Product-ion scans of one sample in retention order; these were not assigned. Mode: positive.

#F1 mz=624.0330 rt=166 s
```text
331.9532 | 2
393.9702 | 4
413.9765 | 2
415.9724 | 2
455.9867 | 3
475.9926 | 3
477.9873 | 5
540.0046 | 13
558.0144 | 4
622.0289 | 100
```

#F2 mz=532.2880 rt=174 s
```text
110.0704 | 11
114.0675 | 12
115.0827 | 14
133.0997 | 13
136.0749 | 17
155.0801 | 23
158.0915 | 18
167.1183 | 11
169.1346 | 9
175.1220 | 12
229.1292 | 25
244.1625 | 9
254.0634 | 8
263.9317 | 9
273.1596 | 8
287.1421 | 24
336.1549 | 17
337.1984 | 9
338.1614 | 10
342.2105 | 14
366.1850 | 8
532.2864 | 100
```

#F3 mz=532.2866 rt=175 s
```text
110.0727 | 11
129.1015 | 16
143.0863 | 11
146.0632 | 15
155.0794 | 20
173.1246 | 16
175.1181 | 41
176.1207 | 10
200.0479 | 10
211.1293 | 10
229.1286 | 35
235.1569 | 10
239.0957 | 11
257.1650 | 18
287.1393 | 28
336.1540 | 13
373.1546 | 11
375.7368 | 10
383.1788 | 12
483.4756 | 11
484.2888 | 10
532.2887 | 100
```

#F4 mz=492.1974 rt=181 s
```text
115.0898 | 13
124.0625 | 13
129.0991 | 18
157.1006 | 17
173.0912 | 13
181.0934 | 15
185.1299 | 12
207.1097 | 18
216.0973 | 12
232.0691 | 11
263.1140 | 12
269.1468 | 14
272.1323 | 16
281.1620 | 12
335.9354 | 12
378.2033 | 100
378.8823 | 15
379.2137 | 24
396.2164 | 90
397.2220 | 29
398.2154 | 17
430.2249 | 14
```

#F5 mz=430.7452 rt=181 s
```text
113.0321 | 17
120.0777 | 23
129.0999 | 21
136.0719 | 20
147.1088 | 30
155.0821 | 34
159.0918 | 31
169.1327 | 100
181.0577 | 22
197.1272 | 22
199.1151 | 23
230.1459 | 28
237.1230 | 19
251.1416 | 17
274.1560 | 20
319.1440 | 18
322.2494 | 34
362.2406 | 24
374.1511 | 17
394.1880 | 50
401.1778 | 17
404.2785 | 17
```

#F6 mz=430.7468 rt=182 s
```text
110.0697 | 52
111.0891 | 22
119.0464 | 30
120.0797 | 39
127.0856 | 44
129.1016 | 87
136.0749 | 100
147.1118 | 20
155.0820 | 95
166.0596 | 19
169.1329 | 96
173.0908 | 21
193.0959 | 35
209.1653 | 37
212.1359 | 20
241.1315 | 20
248.1577 | 26
304.1299 | 20
322.2484 | 26
362.2416 | 30
376.1686 | 27
394.1764 | 55
```

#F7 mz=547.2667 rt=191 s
```text
93.0360 | 20
127.0844 | 26
129.1020 | 100
132.0858 | 23
140.1179 | 21
149.0925 | 20
155.0802 | 25
167.0814 | 25
171.0549 | 24
181.0975 | 31
183.1447 | 30
197.1273 | 24
199.1075 | 58
215.1358 | 23
226.1157 | 25
227.1029 | 49
237.1636 | 20
325.1483 | 23
327.1853 | 21
383.1832 | 23
439.2684 | 20
545.2243 | 24
```

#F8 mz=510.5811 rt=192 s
```text
101.8901 | 25
120.0785 | 27
129.1016 | 100
136.0747 | 27
155.0812 | 46
169.0956 | 24
169.1345 | 40
185.0941 | 24
197.1320 | 21
199.1068 | 28
201.1251 | 21
215.1117 | 28
226.1143 | 36
227.1030 | 34
230.1515 | 23
231.0453 | 24
254.1479 | 26
270.1270 | 24
308.1541 | 22
323.1711 | 25
341.1803 | 21
386.2357 | 23
```

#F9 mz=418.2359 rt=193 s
```text
127.0857 | 9
129.1008 | 37
130.0872 | 11
130.1044 | 10
136.0743 | 100
137.0785 | 17
147.1114 | 16
155.0806 | 22
166.0618 | 9
183.1461 | 10
187.1067 | 9
192.1010 | 23
193.0969 | 13
197.1274 | 12
221.0909 | 15
248.1581 | 16
265.1178 | 11
283.1508 | 12
311.2061 | 11
319.1510 | 11
337.1854 | 9
375.1656 | 10
```

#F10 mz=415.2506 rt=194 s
```text
110.0695 | 22
119.0469 | 29
129.1014 | 60
136.0737 | 100
137.0790 | 29
147.1117 | 19
155.0795 | 60
168.0838 | 20
169.1323 | 29
175.0812 | 33
181.1307 | 22
183.1489 | 19
184.0707 | 18
187.1095 | 23
192.1005 | 48
193.0985 | 26
199.1067 | 48
230.1494 | 42
248.1582 | 33
249.1627 | 25
322.1365 | 23
337.1841 | 21
```

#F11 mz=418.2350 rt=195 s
```text
119.0478 | 13
127.0876 | 22
129.1017 | 67
130.0894 | 19
136.0748 | 100
147.1129 | 12
155.0808 | 38
169.1300 | 17
181.1326 | 12
192.1022 | 20
193.0988 | 17
210.1593 | 22
230.1505 | 25
237.1210 | 22
248.1588 | 36
265.1172 | 18
283.1504 | 18
311.2088 | 22
318.1427 | 15
329.2186 | 16
393.2111 | 16
411.2175 | 13
```

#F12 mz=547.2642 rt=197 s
```text
129.1013 | 100
155.0802 | 16
156.1049 | 10
159.1161 | 19
169.1335 | 12
183.1470 | 26
195.1120 | 10
199.1076 | 82
200.1744 | 9
201.1211 | 9
209.0907 | 10
210.1610 | 15
211.1418 | 11
212.1344 | 9
214.1339 | 9
227.1026 | 71
228.1033 | 12
228.1680 | 11
229.1725 | 13
454.2667 | 12
467.2063 | 11
538.1484 | 9
```

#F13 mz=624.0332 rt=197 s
```text
393.9688 | 3
455.9848 | 3
475.9913 | 3
477.9882 | 5
540.0055 | 12
558.0154 | 4
622.0295 | 100
624.0319 | 2
```

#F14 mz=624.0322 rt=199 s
```text
393.9689 | 3
413.9753 | 2
415.9724 | 2
455.9862 | 3
475.9922 | 4
477.9873 | 5
540.0056 | 13
558.0146 | 4
622.0295 | 100
624.0333 | 3
```

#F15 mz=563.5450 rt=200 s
```text
116.0680 | 33
127.0856 | 49
129.1011 | 100
136.0745 | 30
141.0994 | 42
155.0810 | 79
167.0790 | 40
169.0972 | 42
199.1081 | 85
201.0683 | 46
227.1020 | 81
250.1161 | 66
254.1465 | 36
257.1603 | 39
258.1484 | 34
268.1264 | 39
272.1613 | 30
286.1373 | 47
312.1498 | 60
326.1690 | 36
504.3102 | 34
543.8075 | 38
```

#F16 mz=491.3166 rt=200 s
```text
120.0796 | 8
125.0720 | 5
129.1015 | 10
131.0779 | 6
155.0833 | 4
157.9981 | 4
173.1271 | 7
183.1776 | 5
201.1216 | 5
215.1349 | 5
240.9523 | 5
275.0355 | 5
295.1982 | 5
302.1606 | 5
325.1484 | 5
331.2162 | 10
374.6897 | 5
386.1614 | 5
409.1690 | 5
453.4413 | 5
469.7631 | 5
491.3185 | 100
```

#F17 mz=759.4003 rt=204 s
```text
169.0959 | 100
182.0836 | 15
240.1325 | 31
242.1515 | 18
253.1131 | 16
268.1653 | 55
269.1680 | 13
282.1052 | 13
311.1667 | 23
311.2052 | 16
312.1714 | 16
339.2014 | 67
340.2045 | 20
350.1699 | 64
382.2451 | 44
383.2583 | 17
410.2389 | 50
411.2409 | 20
421.2100 | 23
439.7350 | 13
677.9652 | 13
759.4050 | 60
```

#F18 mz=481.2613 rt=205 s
```text
110.0709 | 4
120.0821 | 4
129.1017 | 10
136.0762 | 5
137.0896 | 3
138.0642 | 3
154.0873 | 3
156.0071 | 4
169.1298 | 4
174.1468 | 3
183.1501 | 6
197.1298 | 6
199.1062 | 4
215.1357 | 3
240.1319 | 3
266.1550 | 6
282.1386 | 4
286.1359 | 4
306.9976 | 5
309.1930 | 3
360.9800 | 4
481.2602 | 100
```

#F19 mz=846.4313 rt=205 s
```text
169.0925 | 17
185.0917 | 17
240.1371 | 21
256.1275 | 48
268.1658 | 32
327.1695 | 15
327.2015 | 27
339.2040 | 34
350.1664 | 67
355.1932 | 53
357.2144 | 22
381.2094 | 17
410.2376 | 24
426.2333 | 59
452.2536 | 18
469.2761 | 43
479.2570 | 29
480.2654 | 15
497.2710 | 100
498.2674 | 35
499.2804 | 20
846.4281 | 30
```

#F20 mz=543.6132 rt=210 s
```text
129.1008 | 55
171.0748 | 21
183.1132 | 34
185.0908 | 40
187.0729 | 19
189.0813 | 22
199.1090 | 17
201.1170 | 28
213.0860 | 69
226.1540 | 100
240.0914 | 21
246.1803 | 24
256.1227 | 27
284.1221 | 68
286.1388 | 19
303.1081 | 18
306.1461 | 18
314.1340 | 21
325.2227 | 40
355.1962 | 23
383.1879 | 40
471.3251 | 29
```

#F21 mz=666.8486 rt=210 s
```text
129.0977 | 19
145.0452 | 13
156.0140 | 21
170.0969 | 12
187.1068 | 15
199.1078 | 16
205.0923 | 14
256.1399 | 18
274.1381 | 15
285.0205 | 14
315.1934 | 12
361.1639 | 14
387.4124 | 12
488.2604 | 13
501.7487 | 11
511.7224 | 12
514.1895 | 14
558.0215 | 12
563.7851 | 12
609.3276 | 12
622.0241 | 100
623.0266 | 24
```

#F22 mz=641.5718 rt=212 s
```text
115.0855 | 30
127.0886 | 31
129.1016 | 98
130.1093 | 33
155.0813 | 36
198.1222 | 53
199.1114 | 64
216.1334 | 100
226.1191 | 56
227.1007 | 32
256.1652 | 50
297.1942 | 44
298.1881 | 26
315.2018 | 92
316.2055 | 34
358.9907 | 27
387.2017 | 36
409.1203 | 31
413.2641 | 24
498.2679 | 56
519.2003 | 23
593.3348 | 27
```

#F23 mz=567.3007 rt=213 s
```text
108.0436 | 7
129.1006 | 4
130.0168 | 2
156.0103 | 100
157.0143 | 6
285.0202 | 90
286.0248 | 7
287.0161 | 13
```

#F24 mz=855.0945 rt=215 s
```text
115.0880 | 17
129.1017 | 61
198.1238 | 42
199.1056 | 41
216.1334 | 100
226.1181 | 39
227.1040 | 25
228.1062 | 16
256.1641 | 32
269.1202 | 37
285.0187 | 53
297.1916 | 26
315.2024 | 53
370.1709 | 16
498.2660 | 21
510.2752 | 15
540.3165 | 21
566.8615 | 14
575.8264 | 16
611.3528 | 14
836.4697 | 14
837.4567 | 18
```

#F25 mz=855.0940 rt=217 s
```text
129.1010 | 100
130.1033 | 18
198.1219 | 35
199.1060 | 22
216.1331 | 89
217.1342 | 22
226.1184 | 35
227.1019 | 58
227.1398 | 18
230.1432 | 18
256.1674 | 25
269.1211 | 25
297.1911 | 58
315.2021 | 75
498.2629 | 54
540.3116 | 25
555.2507 | 21
576.3223 | 18
593.3625 | 18
594.2616 | 18
723.3804 | 24
836.4572 | 21
```

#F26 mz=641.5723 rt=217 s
```text
115.0856 | 14
129.1012 | 100
130.1042 | 15
155.0811 | 22
198.1235 | 26
199.1082 | 41
212.1400 | 13
216.1329 | 67
217.1356 | 15
226.1168 | 39
227.1021 | 43
227.1367 | 21
230.1490 | 15
269.1247 | 24
297.1913 | 34
315.2015 | 58
316.2065 | 14
370.1729 | 17
498.2630 | 26
540.3116 | 15
593.3381 | 16
611.3491 | 13
```

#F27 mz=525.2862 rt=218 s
```text
62.0075 | 3
102.0566 | 5
110.0702 | 4
126.0564 | 4
129.1023 | 11
136.0754 | 4
143.0910 | 3
157.0891 | 4
183.1472 | 4
212.1402 | 3
213.0851 | 3
221.0889 | 4
240.1251 | 4
241.1187 | 3
250.8956 | 3
254.1520 | 4
278.1030 | 3
297.0959 | 3
350.3872 | 3
427.0148 | 3
495.1934 | 3
525.2850 | 100
```

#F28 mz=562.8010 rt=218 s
```text
110.0690 | 13
119.0480 | 18
120.0794 | 11
129.1019 | 80
136.0749 | 100
155.0804 | 31
159.0927 | 11
173.0990 | 11
183.1509 | 15
192.0981 | 18
193.1018 | 19
212.1421 | 15
227.1006 | 12
230.1140 | 11
237.1237 | 15
266.1711 | 14
318.1390 | 21
353.1534 | 11
382.2539 | 12
419.1943 | 12
437.2046 | 23
492.2790 | 21
```

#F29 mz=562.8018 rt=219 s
```text
120.0642 | 37
129.1007 | 79
136.0744 | 100
137.0799 | 32
155.0801 | 63
167.0782 | 21
169.1295 | 28
183.1513 | 23
187.1083 | 20
192.1000 | 23
199.1041 | 23
230.1487 | 22
237.1259 | 29
265.1142 | 29
283.1254 | 23
318.1396 | 33
322.1369 | 22
419.1959 | 24
437.2004 | 27
474.2765 | 20
492.2846 | 19
507.3220 | 19
```

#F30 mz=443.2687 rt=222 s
```text
129.1018 | 100
130.0859 | 20
136.0767 | 21
140.0699 | 62
143.1176 | 52
147.1121 | 27
157.0970 | 16
167.0797 | 21
171.1104 | 22
173.1278 | 51
184.1102 | 17
185.0928 | 33
201.1220 | 17
212.1024 | 35
228.1307 | 31
242.1853 | 17
256.1638 | 18
262.1400 | 20
311.1724 | 20
313.2239 | 16
382.2073 | 19
432.2437 | 24
```

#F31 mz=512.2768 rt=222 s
```text
110.0676 | 33
112.0860 | 19
127.0838 | 26
129.1020 | 69
136.0742 | 64
155.0822 | 19
159.0914 | 100
169.1326 | 39
175.1177 | 30
185.1044 | 17
222.1228 | 19
226.1246 | 20
227.1005 | 21
239.1049 | 27
269.1235 | 41
285.1544 | 25
304.1617 | 22
336.1530 | 25
337.1609 | 20
417.2449 | 22
426.2453 | 22
492.2750 | 28
```

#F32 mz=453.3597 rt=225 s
```text
96.0829 | 4
113.1103 | 7
114.0949 | 38
115.0976 | 2
208.1872 | 4
209.1719 | 56
210.1734 | 6
226.1990 | 25
227.1837 | 12
228.1670 | 22
229.1707 | 3
321.2763 | 4
322.2601 | 60
323.2613 | 9
339.2866 | 10
340.2708 | 12
341.2683 | 2
435.3480 | 77
436.3496 | 20
437.3546 | 2
453.3595 | 100
```

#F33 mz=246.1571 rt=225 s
```text
130.0546 | 6
151.0756 | 10
152.0439 | 7
164.0891 | 7
164.1472 | 6
167.0992 | 10
175.0967 | 7
176.1071 | 10
180.1051 | 6
185.0697 | 9
197.1345 | 10
201.1331 | 8
210.1395 | 22
215.1413 | 6
219.1410 | 14
224.1462 | 13
228.1443 | 27
233.1526 | 9
237.1512 | 100
238.1537 | 6
241.0903 | 6
246.1571 | 42
```

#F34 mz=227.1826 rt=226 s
```text
96.0819 | 15
97.0670 | 3
113.1096 | 9
114.0948 | 100
115.0976 | 8
209.1717 | 13
227.1834 | 11
```

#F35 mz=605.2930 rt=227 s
```text
129.1054 | 14
136.0749 | 10
160.0840 | 6
167.1238 | 6
197.1354 | 5
199.1107 | 6
211.1174 | 7
215.1354 | 6
216.0979 | 6
219.1524 | 7
224.1090 | 5
227.0977 | 5
240.1333 | 5
246.1512 | 7
329.1556 | 6
377.2207 | 6
459.2198 | 6
466.2408 | 6
491.2980 | 100
492.3007 | 38
493.2997 | 5
605.2889 | 23
```

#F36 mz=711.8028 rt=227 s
```text
102.0560 | 10
106.0520 | 9
129.1039 | 100
130.1072 | 7
183.1516 | 11
185.0949 | 7
187.0733 | 7
198.1264 | 6
201.0914 | 6
208.1103 | 6
209.0964 | 8
213.0891 | 21
215.1413 | 6
216.1376 | 12
217.0846 | 11
226.1217 | 19
240.1382 | 17
244.1322 | 11
258.1118 | 7
258.1504 | 9
313.1925 | 14
585.2593 | 8
```

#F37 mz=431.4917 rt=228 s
```text
102.0567 | 28
105.0704 | 10
120.0829 | 100
121.0869 | 14
124.0434 | 9
129.1054 | 69
138.1291 | 10
166.0897 | 47
169.1373 | 11
186.1298 | 18
197.1335 | 21
205.1360 | 14
209.1019 | 11
216.1029 | 18
222.1627 | 10
231.0992 | 14
237.1272 | 18
240.1390 | 16
241.1381 | 13
243.1469 | 10
257.1975 | 9
369.1909 | 10
```

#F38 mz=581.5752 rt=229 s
```text
129.1041 | 100
136.0786 | 37
143.1223 | 20
155.0840 | 50
169.1368 | 22
183.1539 | 21
199.1134 | 48
204.1018 | 21
213.0889 | 41
227.1084 | 46
242.1180 | 44
244.0969 | 17
266.1250 | 17
302.1013 | 35
318.1611 | 19
325.2447 | 18
354.1563 | 21
416.1861 | 32
453.3521 | 20
454.2748 | 24
485.3173 | 27
529.2870 | 19
```

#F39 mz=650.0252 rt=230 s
```text
110.0763 | 58
120.0852 | 94
129.1077 | 59
156.0852 | 71
181.1049 | 100
198.1355 | 32
199.1152 | 44
208.1183 | 42
209.1014 | 69
212.1572 | 40
226.1307 | 49
227.1154 | 30
230.1611 | 37
259.1009 | 26
323.1874 | 38
355.1785 | 62
356.1549 | 67
452.2367 | 61
467.1927 | 27
468.2714 | 24
539.3105 | 23
565.3204 | 40
```

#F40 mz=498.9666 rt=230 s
```text
110.0754 | 44
110.0983 | 18
120.0847 | 17
129.1072 | 80
132.1066 | 63
145.1051 | 23
166.0682 | 22
187.0841 | 24
199.1192 | 17
209.1516 | 34
220.1191 | 37
223.1641 | 39
226.1288 | 37
227.1131 | 48
237.1453 | 100
245.1418 | 17
251.1616 | 17
298.1089 | 19
311.2267 | 18
339.2168 | 18
350.2342 | 38
356.1628 | 17
```

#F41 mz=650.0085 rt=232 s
```text
110.0731 | 29
120.0826 | 70
129.1051 | 40
136.0782 | 19
156.0805 | 100
180.1162 | 18
181.1013 | 68
199.1147 | 28
209.0975 | 50
226.1268 | 36
230.1535 | 31
259.0933 | 28
323.1794 | 39
355.1683 | 32
356.1465 | 83
452.2251 | 22
456.7233 | 51
467.1784 | 31
468.2616 | 24
485.1894 | 23
537.3196 | 19
565.3095 | 27
```

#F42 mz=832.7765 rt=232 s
```text
106.0519 | 6
129.1045 | 100
130.1072 | 12
183.1527 | 13
187.0764 | 6
198.1260 | 7
199.1091 | 7
213.0930 | 11
215.1423 | 11
216.1415 | 13
217.0872 | 8
226.1248 | 21
227.1075 | 10
240.1393 | 18
243.1391 | 8
244.1353 | 14
258.1507 | 7
313.1938 | 8
315.2104 | 11
355.1709 | 7
442.2394 | 7
619.3213 | 6
```

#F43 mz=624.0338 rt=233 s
```text
393.9694 | 3
413.9758 | 2
455.9856 | 3
475.9930 | 3
477.9887 | 5
540.0052 | 13
558.0159 | 4
622.0287 | 100
624.0329 | 3
```

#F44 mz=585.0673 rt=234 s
```text
110.0708 | 24
127.0829 | 17
129.1021 | 100
136.0737 | 38
155.0811 | 30
187.1475 | 17
197.1282 | 15
199.1062 | 15
210.1602 | 19
213.0843 | 15
224.1065 | 15
227.1039 | 45
228.1006 | 17
228.1716 | 25
230.1552 | 26
239.1110 | 14
287.9408 | 17
300.1919 | 18
327.1932 | 15
368.2226 | 15
395.1555 | 15
529.2751 | 15
```

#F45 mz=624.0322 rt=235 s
```text
331.9529 | 3
393.9696 | 4
455.9859 | 3
475.9921 | 3
477.9872 | 6
540.0046 | 14
541.0065 | 2
558.0154 | 5
622.0290 | 100
624.0331 | 2
```

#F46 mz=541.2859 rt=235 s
```text
110.0708 | 27
120.0817 | 11
129.0999 | 19
130.0497 | 12
141.1020 | 21
156.0757 | 100
169.0962 | 43
170.1004 | 11
197.1012 | 10
201.0828 | 9
209.0945 | 9
211.1422 | 20
231.1077 | 9
255.1435 | 13
270.1465 | 12
282.1833 | 9
298.1424 | 23
423.2334 | 14
424.2343 | 10
484.7459 | 11
485.2406 | 10
539.3035 | 25
```

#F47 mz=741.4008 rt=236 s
```text
115.0849 | 29
120.0798 | 37
129.0994 | 76
181.0970 | 47
198.1230 | 69
199.1093 | 32
208.1083 | 54
209.0911 | 100
212.1360 | 36
226.1190 | 31
227.1034 | 23
230.1508 | 31
248.1624 | 36
323.1704 | 48
355.1604 | 33
446.2614 | 84
447.2614 | 22
452.2181 | 33
565.2943 | 29
619.8333 | 20
628.8457 | 39
629.3411 | 34
```

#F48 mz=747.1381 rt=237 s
```text
129.1005 | 100
155.0814 | 55
169.0965 | 41
192.1006 | 34
197.1260 | 48
199.1106 | 44
201.1222 | 42
227.1035 | 57
230.1466 | 31
250.1220 | 39
265.1177 | 40
275.1680 | 35
370.6989 | 92
393.2064 | 32
474.2708 | 48
492.2793 | 71
493.2850 | 46
586.3139 | 45
643.3341 | 32
740.3927 | 98
741.3978 | 32
742.4043 | 33
```

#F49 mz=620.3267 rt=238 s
```text
129.1014 | 9
269.9371 | 5
289.9438 | 8
290.9265 | 5
291.9357 | 6
329.9558 | 5
331.9538 | 14
333.9469 | 6
351.9578 | 9
352.9429 | 5
353.9536 | 6
373.9608 | 6
393.9693 | 29
413.9752 | 17
415.9710 | 15
455.9847 | 22
457.9809 | 8
475.9935 | 26
477.9880 | 49
540.0045 | 100
541.0068 | 14
558.0163 | 35
```

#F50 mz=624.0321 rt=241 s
```text
393.9691 | 4
413.9756 | 2
415.9712 | 2
455.9867 | 3
475.9917 | 4
477.9886 | 4
540.0051 | 14
558.0148 | 4
622.0293 | 100
624.0327 | 2
```

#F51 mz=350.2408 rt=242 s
```text
84.9595 | 8
109.0649 | 9
110.0694 | 8
113.1082 | 10
137.0594 | 9
141.9710 | 10
166.9616 | 9
169.1339 | 9
175.1163 | 9
177.0733 | 8
179.0518 | 9
179.1106 | 11
188.0706 | 8
189.0204 | 8
214.0119 | 9
269.2317 | 11
269.9366 | 9
298.9904 | 8
307.1553 | 9
332.2224 | 8
336.9783 | 11
350.2392 | 100
```

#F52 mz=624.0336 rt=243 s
```text
331.9529 | 2
393.9703 | 3
413.9763 | 2
415.9709 | 2
455.9865 | 4
475.9937 | 3
477.9891 | 6
540.0051 | 15
558.0165 | 4
622.0291 | 100
624.0316 | 2
```

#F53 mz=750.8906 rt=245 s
```text
116.0723 | 37
129.1013 | 100
136.0733 | 34
167.0793 | 23
169.1323 | 25
173.1266 | 21
226.1147 | 26
230.1468 | 65
237.1203 | 28
290.1626 | 23
339.2050 | 23
369.1848 | 24
378.1992 | 27
393.2141 | 25
419.1927 | 21
450.2359 | 29
453.2453 | 24
474.2729 | 22
492.2807 | 30
493.2843 | 27
660.3669 | 37
737.3908 | 29
```

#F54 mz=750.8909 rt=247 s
```text
129.1016 | 99
136.0752 | 38
155.0796 | 55
169.1329 | 49
173.1293 | 25
227.1008 | 30
230.1528 | 29
237.1215 | 25
240.1341 | 35
250.1144 | 34
252.1296 | 24
302.1694 | 24
318.1432 | 24
370.6995 | 46
378.1978 | 35
393.2154 | 40
419.1894 | 26
492.2799 | 100
493.2798 | 39
688.4116 | 25
740.3922 | 59
741.4019 | 25
```

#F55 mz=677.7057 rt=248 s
```text
110.0709 | 36
112.0399 | 31
129.1004 | 27
130.0482 | 21
166.0627 | 33
184.0714 | 24
199.1063 | 38
207.1222 | 28
226.0812 | 100
227.1001 | 33
235.1190 | 56
244.0920 | 81
266.1618 | 21
315.1671 | 33
343.1569 | 32
363.2108 | 27
468.2778 | 23
519.8028 | 20
520.2919 | 30
538.2954 | 21
622.3617 | 19
632.3499 | 25
```

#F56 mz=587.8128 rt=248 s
```text
120.0788 | 99
129.1024 | 86
131.0760 | 56
132.0767 | 43
143.1159 | 61
159.0920 | 100
169.1288 | 54
173.1280 | 51
197.1248 | 55
213.1244 | 59
295.1329 | 53
323.1874 | 46
363.1980 | 44
367.2055 | 65
415.2473 | 43
416.2241 | 62
464.7491 | 47
487.2660 | 42
508.2640 | 61
558.0194 | 96
559.0097 | 45
587.8128 | 53
```

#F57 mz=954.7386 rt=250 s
```text
104.0512 | 56
155.0782 | 34
175.1167 | 53
177.0314 | 42
226.1186 | 39
231.0400 | 59
305.0935 | 47
308.0877 | 55
339.1615 | 54
357.1677 | 43
402.2401 | 93
462.1014 | 35
485.2287 | 100
517.2676 | 36
537.1381 | 38
588.3038 | 84
668.1699 | 50
766.1940 | 65
768.8816 | 72
769.3834 | 62
838.4391 | 69
954.7383 | 36
```

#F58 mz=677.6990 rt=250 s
```text
110.0692 | 36
120.0778 | 36
129.1001 | 69
136.0702 | 34
183.1143 | 24
183.1442 | 36
199.1023 | 42
213.1511 | 27
226.0786 | 100
230.1393 | 24
235.1168 | 63
238.1196 | 38
244.0897 | 94
316.1705 | 27
341.1384 | 35
344.1203 | 30
371.2228 | 25
465.2444 | 27
468.2761 | 43
519.7907 | 39
520.2994 | 35
536.2785 | 26
```

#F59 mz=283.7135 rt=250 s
```text
96.0788 | 11
113.1047 | 9
114.0895 | 100
115.0924 | 6
208.1785 | 2
209.1619 | 31
210.1641 | 4
226.1875 | 7
227.1720 | 14
228.1559 | 8
```

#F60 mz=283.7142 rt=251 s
```text
96.0785 | 12
113.1069 | 5
114.0892 | 100
115.0923 | 6
116.0968 | 2
132.0973 | 3
209.1614 | 26
210.1650 | 6
226.1899 | 6
227.1716 | 10
228.1561 | 7
```

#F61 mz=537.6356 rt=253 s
```text
101.0716 | 19
120.0772 | 27
129.1017 | 100
155.0815 | 25
157.1312 | 17
186.0898 | 24
187.0707 | 45
198.1268 | 23
199.1061 | 38
204.0948 | 17
226.1185 | 52
227.1033 | 52
238.1178 | 17
242.1851 | 21
254.1482 | 18
294.1844 | 16
311.2120 | 20
339.2011 | 30
375.1686 | 21
389.2522 | 48
413.1656 | 26
467.2926 | 16
```

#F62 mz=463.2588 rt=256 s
```text
103.0547 | 7
120.0822 | 32
121.0846 | 10
129.1018 | 6
148.9070 | 5
151.0908 | 6
173.1308 | 10
192.1009 | 6
193.0719 | 5
207.1145 | 27
217.1352 | 100
218.1389 | 23
219.1349 | 21
235.1109 | 21
237.1319 | 7
245.1296 | 20
246.1256 | 7
332.1623 | 11
348.1926 | 7
350.1740 | 5
366.2033 | 6
373.1711 | 5
```

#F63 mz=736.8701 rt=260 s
```text
102.0520 | 42
110.0712 | 29
115.0495 | 49
129.1012 | 100
130.0520 | 46
130.1061 | 29
136.0741 | 48
155.0796 | 39
159.0893 | 79
169.1344 | 40
187.0667 | 40
203.1030 | 32
203.1382 | 43
214.1187 | 38
227.0949 | 28
239.1127 | 32
244.0952 | 38
315.1277 | 52
471.2622 | 35
472.2813 | 31
545.2895 | 29
736.8734 | 36
```

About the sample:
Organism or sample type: Homo sapiens
MS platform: maXis
Preparation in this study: 2013 protocol into aqueous and organic fractions; UPLC-QTOF MS on a maXis instrument.
Sample: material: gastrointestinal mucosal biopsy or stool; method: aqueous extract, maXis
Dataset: Human dataset
